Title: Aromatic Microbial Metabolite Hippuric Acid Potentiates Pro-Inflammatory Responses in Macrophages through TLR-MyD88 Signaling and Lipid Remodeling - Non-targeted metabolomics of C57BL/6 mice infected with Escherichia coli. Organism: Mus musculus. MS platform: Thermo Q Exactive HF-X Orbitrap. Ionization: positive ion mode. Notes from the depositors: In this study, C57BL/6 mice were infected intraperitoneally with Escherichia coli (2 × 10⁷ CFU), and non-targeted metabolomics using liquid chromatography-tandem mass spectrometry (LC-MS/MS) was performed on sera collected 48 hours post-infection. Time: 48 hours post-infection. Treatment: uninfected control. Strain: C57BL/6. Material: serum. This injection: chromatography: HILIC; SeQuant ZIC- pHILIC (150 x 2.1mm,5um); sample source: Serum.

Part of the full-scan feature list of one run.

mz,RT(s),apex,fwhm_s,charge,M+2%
334.1765,430,3.9e5,11,-,-
220.1826,430,3.4e5,55,-,-
114.0917,431,5.7e6,22,-,-
84.0810,431,4.8e6,6,-,-
53.0231,431,2.3e6,83,-,-
212.0908,431,2.1e6,24,-,-
212.1016,431,2.0e6,43,-,-
213.0952,431,1.4e6,51,-,-
130.0894,431,4.0e5,9,-,-
133.0611,432,6.7e6,8,-,-
127.0505,432,3.5e6,9,-,-
182.0487,432,7.1e5,10,-,-
217.1551,432,5.4e5,16,-,-
198.1241,432,4.8e5,13,-,-
153.0761,432,4.2e5,10,-,-
294.5993,432,3.7e5,7,-,-
212.0898,433,2.1e6,28,-,-
322.1766,433,5.0e5,12,-,-
244.1297,433,4.2e5,7,-,-
77.0914,435,3.0e6,13,-,-
118.0842,435,2.7e6,10,-,-
70.0654,435,1.1e6,4,-,-
147.0767,435,6.3e5,8,-,-
168.0659,435,4.8e5,15,-,-
172.0972,435,4.6e5,70,-,-
238.0747,435,3.4e5,13,-,-
53.0235,436,1.7e6,91,-,-
235.1656,436,1.5e6,12,-,-
329.1745,436,6.8e5,16,-,-
80.0497,436,6.6e5,25,-,-
188.1033,436,6.4e5,13,-,-
55.0546,436,4.1e5,13,-,-
85.0843,436,3.4e5,10,-,-
160.0972,437,5.7e6,18,1,-
204.1235,437,4.9e6,4,-,-
119.0836,437,1.3e6,12,-,-
159.1132,437,9.8e5,12,-,-
162.0764,437,6.6e5,6,-,-
196.0641,437,6.1e5,15,-,-
356.2184,437,5.5e5,10,-,-
334.1136,437,4.3e5,10,-,-
215.1396,437,3.3e5,25,-,-
289.1397,438,1.2e6,8,-,-
123.0970,438,1.1e6,13,-,-
96.0810,438,3.6e5,7,-,-
192.0870,438,3.2e5,6,-,-
140.0686,439,7.9e5,12,-,-
159.0655,439,4.0e5,11,-,-
119.0859,439,3.4e5,10,-,-
233.1501,441,4.4e5,9,-,-
327.1588,442,3.9e6,12,1,-
240.1096,442,3.3e6,11,1,-
157.0976,442,1.0e6,15,-,-
121.0876,442,9.1e5,7,-,-
320.1609,442,4.9e5,13,-,-
212.1127,442,4.4e5,30,-,-
162.0506,442,4.2e5,12,-,-
195.1232,444,3.1e6,19,-,-
198.0895,444,9.8e5,13,-,-
116.4353,444,8.8e5,7,-,-
124.0890,444,8.3e5,11,-,-
115.7082,444,8.0e5,10,-,-
250.1402,444,7.4e5,6,-,-
164.0744,444,4.8e5,7,-,-
134.1179,444,4.4e5,25,-,-
122.0925,444,3.6e5,19,-,-
219.1342,444,3.5e5,10,-,-
98.0603,444,3.3e5,24,-,-
122.0759,444,3.2e5,12,-,-
90.0552,445,5.7e6,7,-,-
117.0679,445,3.8e6,13,-,-
231.1344,445,3.4e6,9,1,-
248.1246,445,2.4e6,7,1,-
194.0485,445,1.2e6,17,-,-
104.1072,445,7.0e5,6,-,-
333.1727,445,6.9e5,8,-,-
122.0886,445,6.2e5,13,-,-
133.0582,445,4.7e5,4,-,-
282.1470,445,4.7e5,9,-,-
122.0953,445,4.5e5,13,-,-
75.0758,446,3.7e6,10,-,-
203.1396,446,5.3e5,13,-,-
117.0714,446,5.2e5,10,-,-
134.0584,446,4.9e5,6,-,-
254.1384,446,4.2e5,7,-,-
121.0814,447,6.3e6,13,-,-
116.0808,447,2.7e6,9,-,-
237.1481,447,1.0e6,10,-,-
121.0877,447,9.4e5,10,-,-
116.0832,447,5.3e5,9,-,-
116.0613,448,2.0e6,8,-,-
116.0658,448,1.3e6,17,-,-
262.1290,448,6.7e5,11,-,-
313.9838,449,6.6e5,13,-,-
119.0785,449,4.3e5,12,-,-
152.0709,449,4.0e5,11,-,-
183.0439,449,3.8e5,4,-,-
231.1708,449,3.7e5,20,-,-
171.1693,450,5.9e6,4,-,-
143.0819,451,3.8e6,4,-,-
273.1085,451,2.2e6,9,1,-
222.1129,451,5.3e5,61,-,-
202.0827,451,4.6e5,6,-,-
193.9983,451,4.4e5,11,-,-
190.1442,451,4.4e5,10,-,-
229.1441,451,3.3e5,8,-,-
290.1602,453,9.9e5,9,-,-
338.0506,453,8.8e5,16,-,-
113.0349,453,5.7e5,11,-,-
713.0681,454,5.0e6,21,1,77
153.0411,454,2.1e6,7,-,-
285.0834,454,1.5e6,7,1,-
348.1772,454,8.7e5,10,-,-
155.0107,454,6.4e5,8,-,-
120.0659,454,6.2e5,10,-,-
343.1616,454,5.6e5,8,-,-
146.0816,455,5.3e6,10,1,-
172.1726,455,4.9e6,3,-,-
711.0710,455,4.0e6,19,1,-
717.0621,455,2.2e6,18,-,-
709.0741,455,1.9e6,18,-,-
100.0760,455,1.0e6,12,-,-
719.0591,455,9.4e5,18,-,-
177.0439,455,8.9e5,15,-,-
285.0475,455,7.0e5,15,-,-
707.0767,455,5.2e5,19,-,-
134.0815,455,4.1e5,13,-,-
336.0536,456,4.2e5,15,-,-
132.1022,457,5.8e6,4,-,-
150.0588,457,5.2e6,4,-,-
114.0666,457,4.2e6,4,-,-
166.0866,457,2.9e6,4,-,-
202.1806,457,1.8e6,7,-,-
138.0554,457,1.7e6,8,-,-
86.0966,457,1.4e6,3,-,-
179.0410,457,6.7e5,13,-,-
283.0504,457,5.0e5,13,-,-
721.0561,457,4.6e5,15,-,-
554.0576,457,3.5e5,12,-,-
212.1207,457,3.3e5,4,-,-
158.1179,457,3.3e5,8,-,-
162.0945,458,8.9e5,6,-,-
279.1014,458,8.5e5,11,-,-
340.0477,458,6.4e5,16,-,-
287.0444,458,4.4e5,21,-,-
143.0456,458,4.1e5,6,-,-
171.1795,459,4.9e5,3,-,-
126.0553,460,5.7e5,24,-,-
145.0499,460,5.6e5,9,-,-
213.0163,460,5.2e5,3,-,-
162.1092,461,6.5e6,6,-,-
162.1050,461,3.1e6,7,-,-
198.0977,461,2.1e6,7,-,-
180.0871,461,2.0e6,8,-,-
171.1608,461,1.2e6,4,-,-
147.0768,461,1.1e6,8,-,-
127.0393,461,8.8e5,4,-,-
186.0626,461,7.1e5,4,-,-
202.0715,461,6.9e5,6,-,-
171.1552,461,6.5e5,8,-,-
97.0763,461,6.3e5,3,-,-
302.0713,461,5.8e5,7,-,-
102.1280,461,4.7e5,8,-,-
61.0400,463,5.4e6,4,-,-
132.1023,463,5.2e6,4,-,-
150.0588,463,4.2e6,4,-,-
195.1232,463,3.5e6,25,-,-
163.1186,463,2.6e6,8,-,-
85.0287,463,2.0e6,13,-,-
114.0665,463,1.7e6,8,-,-
166.0866,463,1.6e6,3,-,-
210.0622,463,9.7e5,7,-,-
126.1029,463,5.0e5,7,-,-
113.0347,463,4.4e5,7,-,-
97.0287,463,4.2e5,9,-,-
171.1736,464,6.7e6,12,-,-
162.1289,464,5.0e6,8,-,-
102.0916,464,4.9e6,13,-,-
84.0810,464,2.4e6,10,-,-
111.1481,464,2.1e6,13,-,-
192.0660,464,2.1e6,8,-,-
171.1870,464,1.9e6,11,-,-
161.5142,464,1.7e6,6,-,-
337.0644,464,1.5e6,7,-,-
191.0581,464,1.4e6,7,-,-
177.0550,464,1.4e6,95,-,-
260.1246,464,8.4e5,13,-,-
126.0917,464,6.5e5,9,-,-
66.1152,464,3.9e5,8,-,-
171.1728,465,6.4e6,13,-,-
162.0954,465,4.9e6,7,1,-
171.1644,465,4.3e6,13,-,-
162.1247,465,4.1e6,9,-,-
171.1630,465,2.2e6,12,-,-
171.1818,465,1.7e6,9,-,-
162.7146,465,1.6e6,9,-,-
59.0731,465,8.5e5,16,-,-
327.0085,465,6.0e5,56,-,-
193.1340,465,5.5e5,18,-,-
136.1053,465,5.5e5,8,-,-
